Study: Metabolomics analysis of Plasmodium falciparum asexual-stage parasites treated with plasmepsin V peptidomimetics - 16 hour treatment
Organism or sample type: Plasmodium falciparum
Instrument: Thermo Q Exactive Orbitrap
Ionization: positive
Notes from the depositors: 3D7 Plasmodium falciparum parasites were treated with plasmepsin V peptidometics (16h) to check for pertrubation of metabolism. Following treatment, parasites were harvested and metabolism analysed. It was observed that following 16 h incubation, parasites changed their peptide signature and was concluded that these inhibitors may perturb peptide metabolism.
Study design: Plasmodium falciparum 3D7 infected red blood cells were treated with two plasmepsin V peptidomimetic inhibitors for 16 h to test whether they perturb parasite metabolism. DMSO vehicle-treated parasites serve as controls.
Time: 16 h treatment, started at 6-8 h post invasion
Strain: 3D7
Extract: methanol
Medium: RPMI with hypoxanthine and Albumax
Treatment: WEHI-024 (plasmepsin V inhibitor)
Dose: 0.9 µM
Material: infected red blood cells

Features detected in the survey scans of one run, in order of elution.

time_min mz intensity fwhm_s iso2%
13.81 740.947 6.0e4 7 -
13.81 125.000 5.3e4 10 -
13.82 183.069 9.3e4 14 -
13.82 231.116 7.9e4 11 -
13.82 336.087 7.5e4 11 -
13.82 446.054 5.1e4 10 -
13.82 432.056 4.2e4 11 -
13.84 511.075 6.7e4 5 -
13.84 203.048 6.1e4 15 -
13.84 314.144 5.5e4 4 -
13.84 750.928 5.2e4 5 -
13.84 495.101 4.9e4 11 -
13.84 350.101 4.7e4 11 -
13.85 344.065 3.2e5 12 -
13.85 362.076 1.4e5 12 -
13.85 237.063 1.3e5 11 -
13.85 723.529 5.7e4 6 -
13.85 195.032 5.1e4 10 -
13.85 453.429 4.0e4 9 -
13.85 177.043 3.7e4 8 -
13.87 719.057 9.7e4 10 -
13.87 338.051 5.8e4 10 -
13.87 327.008 4.7e4 10 -
13.87 130.159 4.6e4 5 -
13.87 261.144 4.6e4 13 -
13.87 340.047 4.0e4 12 -
13.89 711.068 2.9e5 20 -
13.89 112.050 1.1e5 19 -
13.89 413.179 8.0e4 14 -
13.89 400.244 6.9e4 4 -
13.89 188.115 6.6e4 9 -
13.89 148.039 6.2e4 17 -
13.89 385.153 5.7e4 11 -
13.89 85.064 5.1e4 37 -
13.90 212.078 1.1e5 14 -
13.90 351.250 7.3e4 4 -
13.90 230.078 6.7e4 8 -
13.90 299.712 5.9e4 6 -
13.90 340.315 5.7e4 12 -
13.90 364.117 5.1e4 8 -
13.90 895.996 5.0e4 10 -
13.90 885.531 4.9e4 7 -
13.90 345.069 4.8e4 11 -
13.92 212.128 1.1e5 9 -
13.92 212.056 1.0e5 8 -
13.92 340.327 9.5e4 8 -
13.92 227.213 4.2e4 8 -
13.93 709.071 1.5e5 18 -
13.93 169.049 1.4e5 14 -
13.93 224.084 9.3e4 11 -
13.93 247.166 5.7e4 17 -
13.93 894.001 5.4e4 8 -
13.93 882.538 5.1e4 10 -
13.95 731.997 1.9e5 23 -
13.95 737.988 1.3e5 22 -
13.95 197.066 6.2e4 10 -
13.95 462.350 6.1e4 7 -
13.95 320.716 4.2e4 12 -
13.95 451.136 3.8e4 9 -
13.95 285.047 3.8e4 10 -
13.96 715.062 3.0e5 18 -
13.96 717.059 1.7e5 18 -
13.96 264.119 6.2e4 10 -
13.98 112.896 3.1e5 20 -
13.98 384.150 2.7e5 23 -
13.98 187.060 2.3e5 18 -
13.98 240.108 2.0e5 16 -
13.98 247.092 1.9e5 10 -
13.98 290.080 1.7e5 16 -
13.98 330.139 1.5e5 13 -
13.98 171.149 1.2e5 41 -
13.98 669.179 9.6e4 16 -
13.98 250.188 7.1e4 13 -
13.98 599.400 6.9e4 18 -
14.00 372.149 1.0e5 9 -
14.00 732.996 7.8e4 9 -
14.01 114.055 1.6e5 8 -
14.01 209.069 4.5e4 9 -
14.03 733.995 2.8e5 23 -
14.03 170.021 2.6e5 8 -
14.03 735.992 2.2e5 25 -
14.03 351.069 1.4e5 11 -
14.03 343.151 1.2e5 8 -
14.03 752.925 1.1e5 5 -
14.03 132.025 8.1e4 7 -
14.04 262.085 1.4e5 8 -
14.04 277.103 1.2e5 13 -
14.04 133.062 1.1e5 3 -
14.04 114.893 1.1e5 20 -
14.04 773.855 9.2e4 5 -
14.04 100.112 8.6e4 8 -
14.04 198.090 6.2e4 6 -
14.04 307.946 5.2e4 6 -
14.04 481.915 4.3e4 6 -
14.06 286.149 1.4e5 24 -
14.06 342.264 1.4e5 5 -
14.06 788.977 1.2e5 6 -
14.06 756.920 1.2e5 13 -
14.06 497.888 1.1e5 19 -
14.06 479.916 1.1e5 7 -
14.07 118.122 1.5e5 7 -
14.07 162.021 1.2e5 8 -
14.07 302.564 1.1e5 8 -
14.09 754.921 1.6e5 13 -
14.09 692.089 1.3e5 9 -
14.10 203.053 1.3e5 8 -
14.12 308.062 2.9e5 12 -
14.12 235.021 2.3e5 14 -
14.12 368.028 2.0e5 8 -
14.12 291.064 1.9e5 13 -
14.12 244.202 1.6e5 22 -
14.12 751.020 1.4e5 13 -
14.12 385.005 6.3e4 8 -
14.14 405.984 2.9e5 13 -
14.14 233.059 2.7e5 13 -
14.14 519.178 2.2e5 7 -
14.14 675.110 8.0e4 8 -
14.15 386.000 2.0e5 11 -
14.15 343.305 1.8e5 5 -
14.17 439.160 2.7e5 7 -
14.17 90.057 9.3e4 11 -
14.17 804.954 8.3e4 8 -
14.18 495.890 2.6e5 8 -
14.20 766.994 2.1e5 10 -
14.20 92.044 6.2e4 12 -
14.21 331.755 2.4e5 17 -
14.21 584.412 2.2e5 7 -
14.21 423.956 2.0e5 15 -
14.23 413.288 2.2e5 25 -
14.23 422.961 8.4e4 7 -
14.23 87.055 7.7e4 11 -
14.24 121.069 2.1e5 11 -
14.24 115.050 1.2e5 10 -
14.26 91.058 2.2e5 11 -
14.26 697.537 1.9e5 10 -
14.26 529.111 6.5e4 7 -
14.27 227.677 2.3e5 13 -
14.27 85.064 4.6e4 40 -
14.29 224.027 2.1e5 13 -
14.29 262.050 1.4e5 14 -
14.31 223.032 2.3e5 10 -
14.31 195.977 1.8e5 9 -
14.31 185.069 9.3e4 8 -
14.31 98.984 5.9e4 9 -
14.31 364.117 5.6e4 8 -
14.32 100.112 1.2e5 10 -
14.32 196.031 1.1e5 6 -
14.34 259.985 1.8e5 9 -
14.34 157.074 1.8e5 27 -
14.34 235.117 1.2e5 7 -
14.35 94.929 3.0e5 21 -
14.35 253.111 1.4e5 12 -
14.35 130.069 1.2e5 9 -
14.37 156.053 1.6e5 7 -
14.37 237.108 1.5e5 10 -
14.37 160.901 1.1e5 12 -
14.39 184.041 2.6e5 8 -
14.39 100.112 1.0e5 5 -
14.40 340.216 1.2e5 20 -
14.40 276.831 1.2e5 9 -
14.40 124.999 1.2e5 10 -
14.40 184.007 1.2e5 10 -
14.40 263.087 1.1e5 11 -
14.40 366.139 7.8e4 5 -
14.40 472.377 7.7e4 9 -
14.40 86.096 6.1e4 9 -
14.40 158.154 3.5e4 13 -
14.42 384.149 1.2e5 12 -
14.42 252.144 1.1e5 17 -
14.42 146.165 7.3e4 20 -
14.42 184.142 7.1e4 9 -
14.43 156.101 1.4e5 19 -
14.43 148.085 1.1e5 10 -
14.43 214.100 9.2e4 40 -
14.43 268.085 9.0e4 10 -
14.43 373.233 8.7e4 12 -
14.43 456.351 6.7e4 16 -
14.45 306.129 1.2e5 11 -
14.45 400.243 6.0e4 20 -
14.45 112.087 5.8e4 26 -
14.46 340.302 9.3e4 9 -
14.46 189.123 6.6e4 11 -
14.48 561.796 8.0e4 17 -
14.48 151.096 5.8e4 19 -
14.50 148.036 2.0e5 6 -
14.50 671.899 8.2e4 12 -
14.50 351.069 7.1e4 7 -
14.50 207.998 6.6e4 14 -
14.50 131.034 6.5e4 6 -
14.50 340.161 6.3e4 10 -
14.51 245.954 8.1e4 15 -
14.51 302.564 7.6e4 7 -
14.51 686.802 7.3e4 15 -
14.51 359.148 7.3e4 9 -
14.51 187.109 6.1e4 5 -
14.51 257.152 5.8e4 10 -
14.53 148.070 1.6e5 11 -
14.53 279.158 1.5e5 349 -
14.53 148.011 8.7e4 6 -
14.53 383.217 7.8e4 6 -
